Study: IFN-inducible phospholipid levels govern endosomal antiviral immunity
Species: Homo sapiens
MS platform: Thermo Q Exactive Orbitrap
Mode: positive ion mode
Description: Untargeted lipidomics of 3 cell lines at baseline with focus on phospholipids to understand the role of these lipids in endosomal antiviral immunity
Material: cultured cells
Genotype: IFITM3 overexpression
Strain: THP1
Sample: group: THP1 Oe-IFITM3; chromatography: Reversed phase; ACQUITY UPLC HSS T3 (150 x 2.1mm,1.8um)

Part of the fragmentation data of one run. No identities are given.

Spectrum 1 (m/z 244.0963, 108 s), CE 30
<pre>
• (98.9759 88%)
• (101.0088 40%)
• (116.9862 46%)
• (119.0192 100%)
• (137.0294 26%)
• (142.0350 87%)
• (160.0456 98%)
• (161.0659 80%)
• (178.0559 23%)
• (179.0766 30%)
</pre>

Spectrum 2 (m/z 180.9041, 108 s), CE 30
<pre>
• (98.9759 100%)
• (98.9847 52%)
• (116.9732 9%)
• (116.9862 52%)
• (127.0156 30%)
• (134.9964 16%)
• (140.1046 12%)
• (142.0349 28%)
• (155.0467 10%)
• (160.0455 35%)
</pre>

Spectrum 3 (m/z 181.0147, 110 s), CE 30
<pre>
• (86.0971 18%)
• (98.9759 100%)
• (98.9847 39%)
• (116.9729 9%)
• (116.9862 47%)
• (119.0190 15%)
• (127.0156 20%)
• (134.9966 18%)
• (142.0351 25%)
• (160.0454 31%)
</pre>

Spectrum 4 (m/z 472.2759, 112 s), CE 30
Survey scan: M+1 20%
<pre>
• (59.0613 35%)
• (85.0291 100%)
• (86.8722 23%)
• (92.0782 26%)
• (127.0389 28%)
• (142.1338 23%)
• (145.0492 49%)
• (263.0117 22%)
• (274.1689 26%)
</pre>

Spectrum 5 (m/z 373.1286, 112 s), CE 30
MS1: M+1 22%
<pre>
• (55.9452 28%)
• (101.0604 58%)
• (129.0548 54%)
• (343.0832 42%)
• (348.8568 38%)
• (373.1265 100%)
</pre>

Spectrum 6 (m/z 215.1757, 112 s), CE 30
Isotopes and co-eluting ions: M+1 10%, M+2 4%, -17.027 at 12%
<pre>
• (98.9759 100%)
• (114.0918 27%)
• (116.9862 44%)
• (155.1178 26%)
• (158.0122 22%)
• (175.9853 58%)
• (176.0230 23%)
• (176.9832 46%)
• (194.9936 76%)
• (215.1752 35%)
</pre>

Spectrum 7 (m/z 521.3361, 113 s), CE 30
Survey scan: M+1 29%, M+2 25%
<pre>
• (102.0918 58%)
• (121.8956 20%)
• (127.0841 19%)
• (219.7986 20%)
• (252.0280 19%)
• (278.1520 21%)
• (478.1995 24%)
• (485.3563 100%)
• (486.3634 35%)
</pre>

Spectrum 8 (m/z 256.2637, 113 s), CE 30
<pre>
• (95.0865 25%)
• (98.9757 100%)
• (116.9863 47%)
• (157.9752 26%)
• (158.0123 95%)
• (175.9856 94%)
• (176.0237 98%)
• (176.9824 34%)
• (194.9937 67%)
• (256.2634 46%)
</pre>

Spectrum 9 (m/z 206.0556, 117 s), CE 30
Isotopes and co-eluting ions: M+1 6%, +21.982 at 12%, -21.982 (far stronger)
<pre>
• (101.0089 18%)
• (104.1077 36%)
• (119.0194 31%)
• (124.0247 11%)
• (142.0350 100%)
• (143.0361 17%)
• (144.0326 19%)
• (146.9815 16%)
• (160.0456 21%)
• (164.9299 18%)
</pre>

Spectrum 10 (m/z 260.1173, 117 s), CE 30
<pre>
• (98.9759 100%)
• (116.9862 46%)
• (134.9967 15%)
• (140.0023 12%)
• (158.0127 22%)
• (158.9726 23%)
• (160.0457 42%)
• (164.9303 58%)
• (176.0229 16%)
• (176.9829 44%)
</pre>

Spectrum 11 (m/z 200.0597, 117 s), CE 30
<pre>
• (98.9759 82%)
• (114.9830 47%)
• (116.9725 32%)
• (116.9861 46%)
• (135.9565 27%)
• (153.9671 29%)
• (158.9725 50%)
• (175.9853 64%)
• (176.9831 100%)
• (177.9804 31%)
</pre>

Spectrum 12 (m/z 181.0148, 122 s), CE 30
<pre>
• (86.0970 14%)
• (98.9759 100%)
• (98.9844 16%)
• (116.9730 12%)
• (116.9862 48%)
• (119.0191 14%)
• (127.0159 8%)
• (134.9967 19%)
• (142.0351 28%)
• (160.0454 32%)
</pre>

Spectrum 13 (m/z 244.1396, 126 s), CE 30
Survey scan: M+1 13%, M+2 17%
<pre>
• (98.9759 66%)
• (101.0088 42%)
• (116.9864 32%)
• (119.0192 100%)
• (137.0295 21%)
• (142.0348 71%)
• (160.0456 83%)
• (161.0659 80%)
• (178.0560 18%)
• (179.0760 37%)
</pre>

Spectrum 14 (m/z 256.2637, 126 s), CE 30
<pre>
• (98.9759 71%)
• (116.9866 41%)
• (157.9751 18%)
• (158.0128 100%)
• (175.9853 53%)
• (176.0230 72%)
• (176.9832 34%)
• (194.9931 41%)
• (198.9055 19%)
• (256.2626 51%)
</pre>

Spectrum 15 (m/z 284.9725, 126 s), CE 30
<pre>
• (89.0609 43%)
• (116.9718 61%)
• (118.9678 38%)
• (128.9544 43%)
• (164.9301 100%)
• (235.9158 42%)
• (249.1415 39%)
• (249.1836 46%)
• (251.1989 43%)
• (261.0775 38%)
</pre>

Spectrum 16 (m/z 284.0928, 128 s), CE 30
<pre>
• (57.0710 36%)
• (71.0473 33%)
• (83.0864 34%)
• (104.9920 32%)
• (116.9729 39%)
• (164.9300 100%)
• (216.7575 30%)
• (249.1841 43%)
• (251.2001 36%)
• (279.8168 34%)
</pre>

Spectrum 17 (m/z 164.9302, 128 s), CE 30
<pre>
• (101.0088 21%)
• (119.0192 43%)
• (123.0555 10%)
• (124.0246 13%)
• (137.0293 14%)
• (142.0349 100%)
• (143.0367 14%)
• (144.0325 11%)
• (160.0456 20%)
• (164.9302 27%)
</pre>

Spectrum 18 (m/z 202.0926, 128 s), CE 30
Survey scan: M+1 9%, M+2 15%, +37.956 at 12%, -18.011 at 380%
<pre>
• (98.9758 78%)
• (114.9829 44%)
• (116.9860 39%)
• (119.0191 23%)
• (135.9562 30%)
• (153.9671 31%)
• (158.9725 45%)
• (160.0455 31%)
• (176.9829 100%)
• (177.9803 37%)
</pre>

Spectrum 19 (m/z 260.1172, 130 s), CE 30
<pre>
• (98.9758 100%)
• (116.9862 49%)
• (134.9964 18%)
• (158.0129 21%)
• (158.9726 24%)
• (160.0456 43%)
• (164.9302 35%)
• (176.0231 14%)
• (176.9829 43%)
• (177.0431 14%)
</pre>

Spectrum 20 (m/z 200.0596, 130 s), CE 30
<pre>
• (98.9758 83%)
• (114.9830 45%)
• (116.9725 34%)
• (116.9860 46%)
• (135.9565 28%)
• (153.9670 34%)
• (158.9725 43%)
• (175.9852 65%)
• (176.9830 100%)
• (177.9804 35%)
</pre>

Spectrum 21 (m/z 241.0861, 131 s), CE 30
<pre>
• (98.9758 100%)
• (116.9862 46%)
• (140.0019 14%)
• (142.0350 13%)
• (158.0125 22%)
• (158.9727 16%)
• (160.0454 40%)
• (175.9851 19%)
• (176.9830 20%)
• (177.9799 11%)
</pre>

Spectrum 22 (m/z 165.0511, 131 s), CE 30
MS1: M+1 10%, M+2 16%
<pre>
• (61.0293 8%)
• (101.0091 14%)
• (119.0193 44%)
• (123.0557 9%)
• (124.0245 17%)
• (137.0296 9%)
• (142.0350 100%)
• (143.0364 16%)
• (144.0324 12%)
• (160.0453 20%)
</pre>

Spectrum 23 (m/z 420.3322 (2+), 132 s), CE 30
<pre>
• (67.5017 15%)
• (107.2970 19%)
• (124.1040 16%)
• (133.4605 17%)
• (151.3290 16%)
• (171.1377 100%)
• (217.7785 16%)
• (405.5331 19%)
• (408.7996 17%)
• (484.4105 20%)
</pre>

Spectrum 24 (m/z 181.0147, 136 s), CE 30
<pre>
• (86.0972 8%)
• (98.9759 100%)
• (116.9730 8%)
• (116.9862 49%)
• (119.0192 11%)
• (134.9964 18%)
• (139.9880 7%)
• (140.1045 9%)
• (142.0349 24%)
• (160.0455 32%)
</pre>

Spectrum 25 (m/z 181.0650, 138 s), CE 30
<pre>
• (86.0972 9%)
• (98.9758 100%)
• (101.0089 7%)
• (116.9729 11%)
• (116.9861 44%)
• (119.0191 16%)
• (134.9963 13%)
• (142.0350 28%)
• (160.0455 31%)
• (178.0562 7%)
</pre>

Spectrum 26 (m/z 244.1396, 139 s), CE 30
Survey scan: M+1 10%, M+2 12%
<pre>
• (98.9757 67%)
• (101.0089 36%)
• (116.9863 32%)
• (119.0192 100%)
• (137.0299 23%)
• (142.0349 71%)
• (160.0455 89%)
• (161.0659 60%)
• (178.0561 21%)
• (179.0764 27%)
</pre>

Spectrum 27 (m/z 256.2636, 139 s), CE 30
<pre>
• (98.9760 85%)
• (116.9725 22%)
• (116.9863 31%)
• (158.0124 100%)
• (175.9854 69%)
• (176.0233 91%)
• (176.9828 32%)
• (194.9933 70%)
• (214.9400 19%)
• (256.2625 32%)
</pre>

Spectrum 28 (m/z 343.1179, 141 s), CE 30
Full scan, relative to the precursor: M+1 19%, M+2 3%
<pre>
• (88.1129 10%)
• (89.0601 11%)
• (252.2285 12%)
• (311.7095 13%)
• (313.0710 17%)
• (343.1181 100%)
</pre>

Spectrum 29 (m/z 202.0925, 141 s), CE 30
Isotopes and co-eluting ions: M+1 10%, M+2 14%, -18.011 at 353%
<pre>
• (98.9758 76%)
• (114.9830 46%)
• (116.9861 44%)
• (118.9675 22%)
• (135.9566 29%)
• (153.9671 34%)
• (158.9725 44%)
• (160.0453 30%)
• (176.9830 100%)
• (177.9800 34%)
</pre>

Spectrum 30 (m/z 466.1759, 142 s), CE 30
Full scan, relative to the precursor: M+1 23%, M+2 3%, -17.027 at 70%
<pre>
• (83.0500 6%)
• (92.0792 6%)
• (141.8404 4%)
• (238.1424 4%)
• (337.0236 49%)
• (338.0248 7%)
• (393.0379 7%)
• (393.0861 100%)
• (394.0879 20%)
• (449.1459 7%)
</pre>
